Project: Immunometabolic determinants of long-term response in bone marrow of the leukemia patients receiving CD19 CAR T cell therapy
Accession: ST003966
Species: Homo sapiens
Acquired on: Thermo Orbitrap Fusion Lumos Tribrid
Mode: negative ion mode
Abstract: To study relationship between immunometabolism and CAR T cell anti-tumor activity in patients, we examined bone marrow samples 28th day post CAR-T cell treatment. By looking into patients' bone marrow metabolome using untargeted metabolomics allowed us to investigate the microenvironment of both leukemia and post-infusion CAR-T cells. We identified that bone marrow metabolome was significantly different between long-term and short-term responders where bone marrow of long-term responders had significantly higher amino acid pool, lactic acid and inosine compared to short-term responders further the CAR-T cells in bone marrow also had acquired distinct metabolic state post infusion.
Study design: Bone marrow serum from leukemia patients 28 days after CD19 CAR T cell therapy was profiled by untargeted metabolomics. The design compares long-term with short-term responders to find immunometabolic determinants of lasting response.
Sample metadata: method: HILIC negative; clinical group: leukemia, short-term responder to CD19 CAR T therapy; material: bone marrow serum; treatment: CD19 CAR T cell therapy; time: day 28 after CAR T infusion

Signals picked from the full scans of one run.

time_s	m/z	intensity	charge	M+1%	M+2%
139	292.8915	1.0e5	-	-	-
139	351.2185	9.6e4	-	-	-
139	217.1081	9.4e4	-	-	-
139	271.1915	9.3e4	-	-	-
139	170.0823	9.2e4	-	-	-
139	337.3116	8.6e4	-	-	-
139	295.1552	8.6e4	-	-	-
139	139.0149	8.5e4	-	-	-
139	349.0153	8.5e4	-	-	-
139	295.2278	8.4e4	-	-	-
139	207.0121	7.7e4	-	-	-
139	351.1451	7.4e4	-	-	-
139	136.0404	7.3e4	-	-	-
140	119.0169	1.2e6	-	-	-
140	158.0373	8.0e5	1	13	-
140	172.0880	7.0e5	-	-	-
140	220.1469	5.3e5	-	-	-
140	297.2435	5.2e5	-	-	-
140	228.1605	4.4e5	-	-	-
140	277.1829	3.4e5	-	-	-
140	248.0801	3.2e5	2	34	-
140	256.9610	2.8e5	-	-	-
140	211.1339	2.0e5	-	-	-
140	118.9921	1.9e5	-	-	-
140	187.0976	1.9e5	-	-	-
140	185.0819	1.7e5	-	-	-
140	287.6118	1.7e5	-	-	-
140	244.9955	1.5e5	-	-	-
140	190.0510	1.5e5	-	-	-
140	277.1439	1.5e5	-	-	-
140	211.0977	1.4e5	-	-	-
140	179.0714	1.2e5	-	-	-
140	319.2313	1.1e5	-	-	-
140	88.0121	1.1e5	-	-	-
140	353.2161	1.0e5	-	-	-
140	341.2335	1.0e5	-	-	-
140	127.9989	8.1e4	-	-	-
140	256.1918	8.0e4	-	-	-
140	343.2128	7.7e4	-	-	-
140	273.1707	6.8e4	-	-	-
141	237.9942	1.2e6	1	9	-
141	422.0742	1.2e6	1	22	8
141	309.1711	1.1e6	1	19	8
141	163.0765	1.1e6	1	11	-
141	151.0401	8.4e5	-	-	-
141	79.9573	5.7e5	-	-	-
141	237.0617	4.8e5	-	-	-
141	225.0598	4.8e5	2	22	-
141	154.9475	4.1e5	-	-	-
141	162.0197	3.6e5	-	-	-
141	232.0593	2.9e5	-	-	-
141	461.3126	2.7e5	-	-	-
141	251.1268	2.6e5	-	-	-
141	200.1292	2.5e5	-	-	-
141	271.2279	2.5e5	-	-	-
141	279.6143	2.4e5	-	-	-
141	199.0976	2.0e5	-	-	-
141	215.1288	1.7e5	-	-	-
141	279.1604	1.6e5	-	-	-
141	335.2230	1.5e5	-	-	-
141	203.1288	1.4e5	-	-	-
141	241.1810	1.4e5	-	-	-
141	379.2508	1.3e5	-	-	-
141	227.1653	1.3e5	-	-	-
141	209.1547	1.2e5	-	-	-
141	255.2403	1.1e5	-	-	-
141	189.0669	1.1e5	-	-	-
141	378.0479	1.1e5	-	-	-
141	249.1860	1.1e5	-	-	-
141	161.0357	1.0e5	-	-	-
141	201.0769	1.0e5	-	-	-
141	323.1867	1.0e5	-	-	-
141	341.2699	9.8e4	-	-	-
141	113.0271	9.8e4	-	-	-
141	331.1917	9.6e4	-	-	-
141	407.2807	9.6e4	-	-	-
141	246.5766	9.5e4	-	-	-
141	269.1395	8.5e4	-	-	-
141	270.2157	7.1e4	-	-	-
141	149.0455	1.1e6	-	-	-
141	253.1446	6.1e5	1	16	-
141	196.9943	5.1e5	-	-	-
141	300.1354	3.6e5	-	-	-
141	127.0400	3.0e5	-	-	-
141	269.0820	2.9e5	-	-	-
141	305.2157	2.5e5	-	-	-
141	171.0663	2.5e5	-	-	-
141	155.0714	1.9e5	-	-	-
141	154.0371	1.8e5	-	-	-
141	583.3820	1.8e5	-	-	-
141	268.0047	1.4e5	-	-	-
141	173.9575	1.4e5	-	-	-
141	201.0670	1.2e5	-	-	-
141	243.1239	1.0e5	-	-	-
141	183.0118	1.0e5	-	-	-
141	97.0659	9.7e4	-	-	-
141	173.0091	9.4e4	-	-	-
141	217.0813	9.2e4	-	-	-
141	88.0040	9.0e4	-	-	-
141	314.9281	8.7e4	-	-	-
141	477.2834	8.2e4	-	-	-
141	471.2240	8.2e4	-	-	-
141	80.9651	8.2e4	-	-	-
142	140.9863	3.9e5	-	-	-
142	500.2790	2.5e5	-	-	-
142	146.0459	2.4e5	-	-	-
142	173.0244	2.0e5	-	-	-
142	214.1449	1.8e5	-	-	-
142	171.0775	1.7e5	-	-	-
142	163.0612	1.5e5	-	-	-
142	254.9611	1.4e5	-	-	-
142	195.1390	1.3e5	-	-	-
142	251.0959	1.1e5	-	-	-
142	172.0979	8.8e4	-	-	-
142	391.2859	8.4e4	-	-	-
142	233.9243	6.9e4	-	-	-
142	149.0244	3.4e5	-	-	-
142	114.0278	2.4e5	-	-	-
142	290.0590	1.9e5	-	-	-
142	178.2966	1.8e5	-	-	-
142	87.0451	1.6e5	-	-	-
142	128.0353	1.1e5	-	-	-
142	452.2787	1.0e5	-	-	-
142	238.0642	7.6e4	-	-	-
142	189.0769	7.1e4	-	-	-
143	288.0026	1.9e5	-	-	-
143	192.1156	9.3e4	-	-	-
143	173.9625	9.2e4	-	-	-
143	220.9762	8.5e4	-	-	-
144	86.0247	3.0e5	-	-	-
144	394.0973	1.2e5	-	-	-
144	241.1078	9.1e4	-	-	-
144	225.1496	8.3e4	-	-	-
144	178.0510	8.2e4	-	-	-
144	157.0870	1.0e6	-	-	-
144	294.6196	5.8e5	2	38	-
144	201.1132	4.0e5	-	-	-
144	117.0442	2.3e5	-	-	-
144	175.0513	1.6e5	-	-	-
144	145.0506	1.4e5	-	-	-
144	255.0878	1.0e5	-	-	-
144	191.0198	9.4e4	-	-	-
144	297.0592	9.4e4	-	-	-
144	154.0986	8.8e4	-	-	-
144	150.0489	8.1e4	-	-	-
144	151.0708	7.2e4	-	-	-
145	85.0295	1.1e6	-	-	-
145	336.0461	2.5e5	-	-	-
145	115.0462	2.1e5	-	-	-
145	335.0524	1.5e5	-	-	-
145	244.1377	1.0e5	-	-	-
145	115.9207	9.3e4	-	-	-
145	115.0492	8.8e4	-	-	-
145	231.1602	8.1e4	-	-	-
145	166.0226	7.9e4	-	-	-
145	95.9523	6.7e4	-	-	-
145	71.0138	4.6e5	-	-	-
145	190.9653	3.1e5	-	-	-
145	284.2232	1.3e5	-	-	-
145	223.0824	8.9e4	-	-	-
146	133.9679	1.5e5	-	-	-
146	132.0383	1.4e5	-	-	-
146	203.0544	1.4e5	-	-	-
146	445.3174	1.1e5	-	-	-
146	334.0490	8.6e5	-	-	-
146	165.0193	8.0e5	-	-	-
146	137.0244	5.7e5	-	-	-
146	225.0698	5.2e5	2	21	-
146	163.0401	2.0e5	-	-	-
146	420.0859	1.3e5	-	-	-
146	164.0023	1.2e5	-	-	-
146	248.5817	8.4e4	-	-	-
146	280.6222	7.1e4	-	-	-
147	225.1133	3.9e5	-	-	-
147	93.0346	3.7e5	-	-	-
147	153.0193	2.6e5	-	-	-
147	230.0378	1.6e5	-	-	-
147	100.9336	1.1e5	-	-	-
147	149.0819	1.0e5	-	-	-
147	171.0412	8.8e4	-	-	-
147	111.0087	8.2e4	-	-	-
147	92.0587	7.3e4	-	-	-
148	112.0153	6.7e5	-	-	-
148	115.0476	1.2e5	-	-	-
148	113.0278	9.4e4	-	-	-
148	227.0674	1.0e6	1	9	-
148	164.0434	3.3e5	-	-	-
148	151.1128	8.5e4	-	-	-
148	479.2975	7.8e4	-	-	-
148	301.6274	7.5e4	-	-	-
149	195.1027	8.8e5	1	12	-
149	261.0744	3.6e5	-	-	-
149	277.0929	2.5e5	-	-	-
149	287.0886	2.1e5	-	-	-
149	337.1508	8.6e4	-	-	-
149	276.9658	6.7e4	-	-	-
149	186.1136	2.1e5	-	-	-
149	197.0221	1.3e5	-	-	-
149	308.0989	8.2e4	-	-	-
150	115.9445	2.9e5	-	-	-
